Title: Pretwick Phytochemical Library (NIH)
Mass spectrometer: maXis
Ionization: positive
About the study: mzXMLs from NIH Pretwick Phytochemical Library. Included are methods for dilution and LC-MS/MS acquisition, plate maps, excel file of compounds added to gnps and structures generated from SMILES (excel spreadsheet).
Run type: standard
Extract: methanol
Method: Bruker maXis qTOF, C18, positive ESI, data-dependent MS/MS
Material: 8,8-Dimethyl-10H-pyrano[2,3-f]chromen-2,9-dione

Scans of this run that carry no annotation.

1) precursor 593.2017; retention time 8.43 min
LESS ABUNDANT:
477.321,534.379
ABUNDANT:
149.057,167.069,195.063,213.073,479.257,481.271,533.378,591.387

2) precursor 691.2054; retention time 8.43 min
LESS ABUNDANT:
223.095,519.295,579.308,631.414,632.425
ABUNDANT:
177.093,205.084,233.082,251.091,653.314

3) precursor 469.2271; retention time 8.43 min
LESS ABUNDANT:
125.007,128.151,174.014,267.099,293.012,298.994,445.985,467.184
ABUNDANT:
116.051,172.111

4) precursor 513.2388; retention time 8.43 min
ABUNDANT:
107.965,122.111,172.122,245.076,259.282,267.213,343.829,391.374,419.075,422.480

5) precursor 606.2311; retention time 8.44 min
LESS ABUNDANT:
176.110,216.140,258.157,304.148,375.235,434.284,604.312
ABUNDANT:
276.159,322.161,323.169

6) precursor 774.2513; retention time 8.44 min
ABUNDANT:
260.168,267.085,277.111,288.160,334.163,352.170,542.331,602.367,714.470,772.491

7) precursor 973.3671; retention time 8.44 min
ABUNDANT:
226.945,265.960,305.105,351.106,583.889,801.546,802.554,913.663,970.730,971.675

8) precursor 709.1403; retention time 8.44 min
ABUNDANT:
128.954,142.945,192.118,251.108,352.209,694.354,705.490,705.899,706.515,707.470

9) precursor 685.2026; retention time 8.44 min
ABUNDANT:
205.084,207.138,233.079,234.149,251.087,290.150,464.224,516.345,574.340,576.345

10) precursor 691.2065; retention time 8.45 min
LESS ABUNDANT:
187.075,223.093,269.100,407.167,519.290,631.419,688.471
ABUNDANT:
205.086,233.079,251.090

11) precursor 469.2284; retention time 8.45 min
LESS ABUNDANT:
128.142,162.086,173.123,213.014,281.339,451.174,462.961,467.528
ABUNDANT:
116.053,172.114

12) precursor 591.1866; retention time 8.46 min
LESS ABUNDANT:
212.061,267.118,281.289,335.215,420.238,588.428
ABUNDANT:
193.047,211.065,479.258,589.430

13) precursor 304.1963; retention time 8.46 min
LESS ABUNDANT:
213.267
ABUNDANT:
118.902,153.018,202.135,212.235,213.240,226.209,281.042,285.141,292.079

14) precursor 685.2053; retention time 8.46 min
ABUNDANT:
251.091,306.131,308.147,312.290,386.182,404.195,516.329,576.347,628.444,683.434

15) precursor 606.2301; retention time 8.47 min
ABUNDANT:
99.045,129.991,235.131,265.962,304.149,323.166,493.283,603.381,603.484,604.396

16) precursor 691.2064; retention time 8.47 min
LESS ABUNDANT:
459.263,688.471,689.481
ABUNDANT:
187.074,205.084,223.094,233.079,251.090,269.100,631.414

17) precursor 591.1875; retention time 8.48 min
ABUNDANT:
211.058,213.072,335.218,418.236,419.239,479.259,480.261,531.360,533.378,589.420

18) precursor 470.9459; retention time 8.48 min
LESS ABUNDANT:
118.119,173.116,268.026,329.182,468.311,469.091,469.311
ABUNDANT:
116.052,172.116,469.383

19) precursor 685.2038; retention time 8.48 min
ABUNDANT:
244.131,251.090,269.106,308.144,404.194,516.321,576.351,628.451,629.481,683.435

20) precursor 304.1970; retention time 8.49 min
LESS ABUNDANT:
118.065,120.105,241.222,246.083,247.118,261.134,272.115,273.900,291.191
ABUNDANT:
212.233

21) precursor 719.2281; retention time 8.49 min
ABUNDANT:
158.965,190.115,253.143,263.190,273.183,419.294,426.362,495.219,717.004,717.545

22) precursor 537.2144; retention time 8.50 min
ABUNDANT:
107.971,129.986,142.905,157.819,216.927,226.940,238.082,265.063,397.762,527.187

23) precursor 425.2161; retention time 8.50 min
ABUNDANT:
114.005,141.003,177.099,184.891,270.826,288.160,309.204,311.290,422.946,423.343

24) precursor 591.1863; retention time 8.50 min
ABUNDANT:
193.047,211.056,419.236,421.242,474.274,479.262,531.359,532.362,588.409,589.420

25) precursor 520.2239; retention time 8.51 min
LESS ABUNDANT:
119.088,163.107,173.103,191.103,296.149
ABUNDANT:
149.095,181.122,250.144,278.137,517.367

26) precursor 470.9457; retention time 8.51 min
LESS ABUNDANT:
172.022,172.076,173.117,174.116,204.084,249.181,269.031
ABUNDANT:
116.051,172.114,469.389

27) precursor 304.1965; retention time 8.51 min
LESS ABUNDANT:
214.999
ABUNDANT:
102.099,150.129,153.010,212.235,213.237,275.140,287.130,289.162

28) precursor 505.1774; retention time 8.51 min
ABUNDANT:
163.055,170.932,261.221,371.161,372.164,393.224,395.233,449.286,502.357,503.358

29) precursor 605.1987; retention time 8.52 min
LESS ABUNDANT:
151.074,321.129,381.151,433.256
ABUNDANT:
179.070,207.065,225.075,493.275,494.284,545.380

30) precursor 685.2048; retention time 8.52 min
LESS ABUNDANT:
232.132,308.149
ABUNDANT:
216.136,234.146,244.134,262.143,290.135,404.204,516.330,628.453

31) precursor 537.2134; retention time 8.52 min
ABUNDANT:
122.099,157.078,370.214,371.165,436.659,451.239,496.267,534.328,535.282,535.452

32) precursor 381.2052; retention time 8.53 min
ABUNDANT:
146.993,161.019,165.121,187.875,226.953,239.165,256.117,311.284,324.322,338.156

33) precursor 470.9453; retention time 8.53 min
LESS ABUNDANT:
117.058,129.988,158.962,185.875,224.178,242.173,396.008
ABUNDANT:
116.052,172.116,469.376

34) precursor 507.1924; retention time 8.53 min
LESS ABUNDANT:
139.070,200.969,249.915,275.994,377.209,395.243,443.313,491.233
ABUNDANT:
371.161,505.333

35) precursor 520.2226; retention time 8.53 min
ABUNDANT:
145.102,163.150,191.106,232.131,250.141,296.149,385.188,517.372,518.325,518.377

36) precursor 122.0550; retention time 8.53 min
LESS ABUNDANT:
108.087,120.079
ABUNDANT:
106.067,107.074

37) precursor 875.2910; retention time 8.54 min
ABUNDANT:
259.101,323.113,813.537,815.568,872.534,872.569,872.596,872.613,873.556,873.615

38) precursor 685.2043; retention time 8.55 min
ABUNDANT:
216.135,244.134,248.129,290.137,308.149,404.203,516.327,517.342,628.459,629.455

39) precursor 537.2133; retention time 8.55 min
ABUNDANT:
122.095,125.110,129.984,158.964,200.855,275.915,513.615,532.573,533.451,534.355

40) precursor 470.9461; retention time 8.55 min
LESS ABUNDANT:
128.141,129.985,140.159,141.820,188.104,218.061,380.300
ABUNDANT:
116.055,160.116,172.114

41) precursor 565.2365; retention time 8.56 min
LESS ABUNDANT:
117.092,158.965,198.850,226.952,248.137,281.287,283.294,395.228,413.214
ABUNDANT:
563.370

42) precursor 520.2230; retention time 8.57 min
LESS ABUNDANT:
149.094,163.108,190.121,232.130,252.147,278.136,296.149,408.275
ABUNDANT:
191.105,250.142

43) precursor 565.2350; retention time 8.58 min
LESS ABUNDANT:
158.967,250.115,299.296,369.206,410.206,520.713,562.346,562.838
ABUNDANT:
226.948,563.373

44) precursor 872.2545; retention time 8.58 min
ABUNDANT:
212.143,226.949,287.090,323.101,326.165,336.153,354.166,812.524,815.557,870.578

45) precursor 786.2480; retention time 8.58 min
LESS ABUNDANT:
123.094,226.952,300.157,318.169,442.215,666.470,726.488,726.502
ABUNDANT:
122.095,346.164

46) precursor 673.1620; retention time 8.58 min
LESS ABUNDANT:
161.064
ABUNDANT:
129.988,158.962,225.073,433.251,545.374,602.439,603.425,605.401,606.400

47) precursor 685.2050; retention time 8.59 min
ABUNDANT:
226.949,234.152,308.147,514.307,516.329,519.365,602.434,628.451,683.444,683.480

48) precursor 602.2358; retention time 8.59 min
LESS ABUNDANT:
161.058,179.069,433.252,488.299,490.309,493.269,600.420
ABUNDANT:
207.063,225.074,545.376

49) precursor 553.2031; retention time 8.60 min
ABUNDANT:
225.110,226.968,364.235,437.520,439.909,497.927,550.625,551.369,551.419,551.626

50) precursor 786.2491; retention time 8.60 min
LESS ABUNDANT:
123.095,254.153,272.162,328.153,346.161,614.358,726.481,727.492
ABUNDANT:
122.096,300.157

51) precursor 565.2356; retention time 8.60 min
LESS ABUNDANT:
158.960,226.054,234.157,282.286,532.357,562.561,563.439,563.522
ABUNDANT:
226.949,563.375

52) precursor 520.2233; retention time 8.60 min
ABUNDANT:
149.093,173.093,190.123,207.071,250.142,251.154,252.866,408.262,517.367,518.368

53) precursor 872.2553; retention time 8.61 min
ABUNDANT:
226.943,241.088,278.115,287.088,323.107,326.169,344.188,700.442,814.551,869.560

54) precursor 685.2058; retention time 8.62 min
ABUNDANT:
260.127,440.219,495.273,519.357,626.439,683.476

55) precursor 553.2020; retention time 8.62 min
LESS ABUNDANT:
216.925,419.038,506.349,539.289
ABUNDANT:
231.928,298.356,305.735,550.626,550.695,551.366

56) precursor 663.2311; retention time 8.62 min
LESS ABUNDANT:
311.291,327.069,440.201,552.329,607.388,661.460
ABUNDANT:
383.133,439.202,495.262,551.324

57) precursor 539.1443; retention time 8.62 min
LESS ABUNDANT:
146.022,184.885,385.137,442.214,499.282,537.335,537.396
ABUNDANT:
441.214,497.277,498.282

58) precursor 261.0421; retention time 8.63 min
ABUNDANT:
150.117,206.094,244.108,246.112,247.100,247.128,249.813,259.141

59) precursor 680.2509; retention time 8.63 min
LESS ABUNDANT:
383.135,553.330
ABUNDANT:
439.202,495.263,496.267,519.359,551.325,552.331,607.387,608.391

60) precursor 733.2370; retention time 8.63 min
ABUNDANT:
158.960,297.083,449.215,561.325,562.343,607.382,674.478,688.450,731.504,731.537

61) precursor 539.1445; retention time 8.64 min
LESS ABUNDANT:
149.041,385.146,442.221,443.225,499.285,537.397,537.468
ABUNDANT:
441.215,497.278,498.279

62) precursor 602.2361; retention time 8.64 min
ABUNDANT:
179.071,207.066,225.073,240.958,433.242,488.295,490.313,491.312,545.376,600.425

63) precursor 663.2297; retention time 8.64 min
LESS ABUNDANT:
327.079,384.144,440.208,496.268,497.269
ABUNDANT:
383.140,439.201,495.263,551.326,552.328

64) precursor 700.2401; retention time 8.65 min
ABUNDANT:
226.951,228.139,246.150,256.134,311.296,320.146,416.209,528.333,589.352,640.450

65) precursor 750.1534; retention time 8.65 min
LESS ABUNDANT:
686.431,693.349,694.360,695.346,696.362,712.383
ABUNDANT:
685.431,709.376,710.383,711.379

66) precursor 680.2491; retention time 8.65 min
LESS ABUNDANT:
440.207,608.390,663.447
ABUNDANT:
383.136,439.199,495.263,496.268,551.328,552.334,607.385

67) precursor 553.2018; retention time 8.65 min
ABUNDANT:
158.961,265.965,283.269,298.356,299.349,352.191,357.150,550.625,551.370,551.625

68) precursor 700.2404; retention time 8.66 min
ABUNDANT:
228.136,246.145,256.132,274.140,302.142,320.149,528.329,529.330,588.341,640.453

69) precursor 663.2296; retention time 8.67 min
LESS ABUNDANT:
327.076,328.076,440.208,496.266,552.327,607.388
ABUNDANT:
383.139,439.200,495.264,551.324

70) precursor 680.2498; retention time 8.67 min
LESS ABUNDANT:
328.077,440.206,496.271,608.386
ABUNDANT:
383.140,439.201,495.263,551.324,552.333,607.387

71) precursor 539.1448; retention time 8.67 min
LESS ABUNDANT:
129.991,150.937,158.961,323.226,395.309,536.607
ABUNDANT:
441.214,497.275,498.285,537.385

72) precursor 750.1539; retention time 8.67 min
LESS ABUNDANT:
387.207,686.438,693.348,694.354,695.352
ABUNDANT:
685.434,709.376,710.374,711.383,712.380

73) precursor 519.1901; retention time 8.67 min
LESS ABUNDANT:
108.083,138.015,295.119,297.293,419.299,477.344,485.335
ABUNDANT:
407.239,408.236,517.372

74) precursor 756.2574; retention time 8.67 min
LESS ABUNDANT:
117.051,226.951,687.443,689.483,696.373,711.381,713.382
ABUNDANT:
685.434,686.438,712.389

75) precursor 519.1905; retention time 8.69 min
LESS ABUNDANT:
190.118,207.173,283.045,295.113,341.005,354.260,408.238,410.249,517.368
ABUNDANT:
407.241

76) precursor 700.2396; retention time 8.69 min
LESS ABUNDANT:
417.214,641.461
ABUNDANT:
228.137,246.146,256.135,274.144,320.149,528.329,589.349,640.451

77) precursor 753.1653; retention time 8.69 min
LESS ABUNDANT:
457.092,687.423,696.357,710.381,712.384,713.387
ABUNDANT:
685.437,686.436,709.383,711.376

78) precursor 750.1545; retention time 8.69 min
LESS ABUNDANT:
332.154,686.445,693.359,694.354,695.351,711.383,712.379
ABUNDANT:
685.434,709.377,710.379

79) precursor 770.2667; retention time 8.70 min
LESS ABUNDANT:
109.077,158.969,226.948,345.220,391.278,598.430,685.434,700.469,766.556
ABUNDANT:
108.080

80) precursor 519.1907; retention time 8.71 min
LESS ABUNDANT:
158.961,217.993,237.147,277.113,295.113,327.163,408.243,409.250,517.376
ABUNDANT:
407.238

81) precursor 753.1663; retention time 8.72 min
LESS ABUNDANT:
687.440,694.347,695.349,712.383,713.390
ABUNDANT:
685.434,686.437,709.377,710.377,711.382

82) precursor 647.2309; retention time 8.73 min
ABUNDANT:
158.961,226.960,243.945,311.079,405.184,423.195,424.198,517.308,535.323,536.326

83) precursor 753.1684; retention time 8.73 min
LESS ABUNDANT:
669.428,687.440,693.360,694.354,709.380,710.380,713.387
ABUNDANT:
685.433,686.434,711.376

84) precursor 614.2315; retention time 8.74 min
LESS ABUNDANT:
300.713,339.147,467.524,611.407,612.429
ABUNDANT:
390.190,391.185,502.312,503.316,611.917

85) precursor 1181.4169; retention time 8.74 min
LOW ABUNDANCE:
218.916,522.946
LESS ABUNDANT:
226.951,407.241,517.372,521.363,685.428,686.447
ABUNDANT:
519.363,520.366

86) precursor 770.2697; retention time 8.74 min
LESS ABUNDANT:
109.076,226.950,346.206,362.927,551.337,608.370,686.437,700.477
ABUNDANT:
108.081,685.433

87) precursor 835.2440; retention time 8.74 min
LESS ABUNDANT:
159.086,170.092,173.010,174.127,208.046,685.429,833.611
ABUNDANT:
172.110,173.077,175.121

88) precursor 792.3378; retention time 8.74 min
LESS ABUNDANT:
103.062,128.139,134.114,210.168,279.090,466.328,789.535,790.545
ABUNDANT:
130.159,134.095

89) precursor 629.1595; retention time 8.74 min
ABUNDANT:
142.943,207.069,235.058,404.367,561.379,565.416,588.414,625.349,626.366,627.441

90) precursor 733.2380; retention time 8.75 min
LESS ABUNDANT:
315.158
ABUNDANT:
226.944,243.944,449.211,561.334,562.345,674.465,675.490,688.433,689.443

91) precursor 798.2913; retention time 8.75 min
LESS ABUNDANT:
134.096,134.115,135.043,400.251,685.423,795.553,796.537,796.580
ABUNDANT:
136.112,137.107

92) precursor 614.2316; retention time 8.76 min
LESS ABUNDANT:
372.169,391.199,503.319,504.319,557.618,575.587,611.398,612.429
ABUNDANT:
390.187,502.312

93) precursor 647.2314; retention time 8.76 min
LESS ABUNDANT:
139.072,251.210,300.097,424.193,429.304,567.384
ABUNDANT:
423.193,535.324,536.322,645.507

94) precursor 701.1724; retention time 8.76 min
ABUNDANT:
100.860,151.070,226.951,230.126,247.146,256.132,274.144,321.150,529.336,591.371

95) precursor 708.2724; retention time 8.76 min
LESS ABUNDANT:
440.204,496.270,663.461
ABUNDANT:
383.129,439.201,495.267,551.331,552.318,607.396,706.506

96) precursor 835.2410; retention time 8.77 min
LESS ABUNDANT:
158.963,172.113,173.112,175.123,226.954,685.433,686.440,832.103,833.605
ABUNDANT:
173.078

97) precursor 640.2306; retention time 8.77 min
ABUNDANT:
107.969,145.050,155.022,217.083,223.059,283.259,295.088,391.330,637.347,638.467

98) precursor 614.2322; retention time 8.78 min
LESS ABUNDANT:
388.274,391.201,503.242,504.316,558.366,612.389,612.460
ABUNDANT:
390.184,502.310,503.317

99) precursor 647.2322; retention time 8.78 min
ABUNDANT:
226.957,292.981,293.053,322.868,517.303,535.321,536.309,561.401,645.484,645.536

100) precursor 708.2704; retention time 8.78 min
LESS ABUNDANT:
383.144,704.489
ABUNDANT:
439.205,495.263,496.260,551.324,552.339,607.394,664.458,705.477

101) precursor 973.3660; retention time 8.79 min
ABUNDANT:
215.119,241.084,259.085,309.130,310.138,323.106,328.183,351.105,970.696,971.677

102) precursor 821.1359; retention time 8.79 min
LESS ABUNDANT:
111.904,155.152,160.110,162.130,163.127,530.153,819.525
ABUNDANT:
161.107,685.433,686.431

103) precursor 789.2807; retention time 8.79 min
LESS ABUNDANT:
123.095,124.087,279.087,617.402,685.433,729.530
ABUNDANT:
122.096,130.157,226.952,495.263

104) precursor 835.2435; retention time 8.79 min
LESS ABUNDANT:
172.111,174.084,174.122,175.123,226.951,362.926,685.432,832.597,833.612
ABUNDANT:
173.077

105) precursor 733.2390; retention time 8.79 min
ABUNDANT:
158.964,449.222,561.334,562.340,621.361,669.428,673.461,674.463,688.430,724.732

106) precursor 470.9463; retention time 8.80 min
LESS ABUNDANT:
94.991,159.099,173.123,174.113,184.887,208.077,288.020
ABUNDANT:
116.052,172.114,286.035

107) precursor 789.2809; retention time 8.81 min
LESS ABUNDANT:
123.092,279.083,305.165,439.209,677.417,685.436,729.515,787.534
ABUNDANT:
122.096,130.158

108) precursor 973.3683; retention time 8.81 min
ABUNDANT:
158.962,226.947,305.099,309.122,323.109,333.097,351.109,801.549,970.652,971.662

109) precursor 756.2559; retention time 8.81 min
LESS ABUNDANT:
153.052,169.146,287.001,352.910,535.346,694.116
ABUNDANT:
685.427,686.434,711.371,712.381

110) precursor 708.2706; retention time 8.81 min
LESS ABUNDANT:
440.201,705.449,705.508
ABUNDANT:
439.199,495.266,496.258,551.322,553.328,607.384,663.458

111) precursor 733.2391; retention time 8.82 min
ABUNDANT:
226.948,279.079,337.103,449.216,561.324,608.373,673.450,730.512,730.803,731.564

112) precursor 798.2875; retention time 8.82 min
LESS ABUNDANT:
124.133,134.095,137.103,158.967,179.061,265.955,439.205,444.979,795.536
ABUNDANT:
136.111

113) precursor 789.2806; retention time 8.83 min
LESS ABUNDANT:
226.950,505.274
ABUNDANT:
122.096,124.085,130.156,207.101,279.086,495.259,617.394,729.528

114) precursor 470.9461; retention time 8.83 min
LESS ABUNDANT:
132.985,137.053,170.999,173.127,189.895,429.231,467.759,469.370
ABUNDANT:
116.053,172.113

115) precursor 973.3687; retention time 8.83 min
ABUNDANT:
226.950,287.091,309.119,315.081,372.173,801.550,913.658,970.653,970.724,971.662

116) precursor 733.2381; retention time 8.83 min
ABUNDANT:
226.950,449.214,496.262,516.230,621.365,673.461,674.461,687.434,688.457,689.449

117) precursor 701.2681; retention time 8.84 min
ABUNDANT:
158.963,226.947,270.207,275.128,302.135,320.145,431.237,479.251,589.384,592.390

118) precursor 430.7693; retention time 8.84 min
ABUNDANT:
132.128,150.085,151.980,158.963,172.115,177.070,311.291,350.201,406.105,429.226
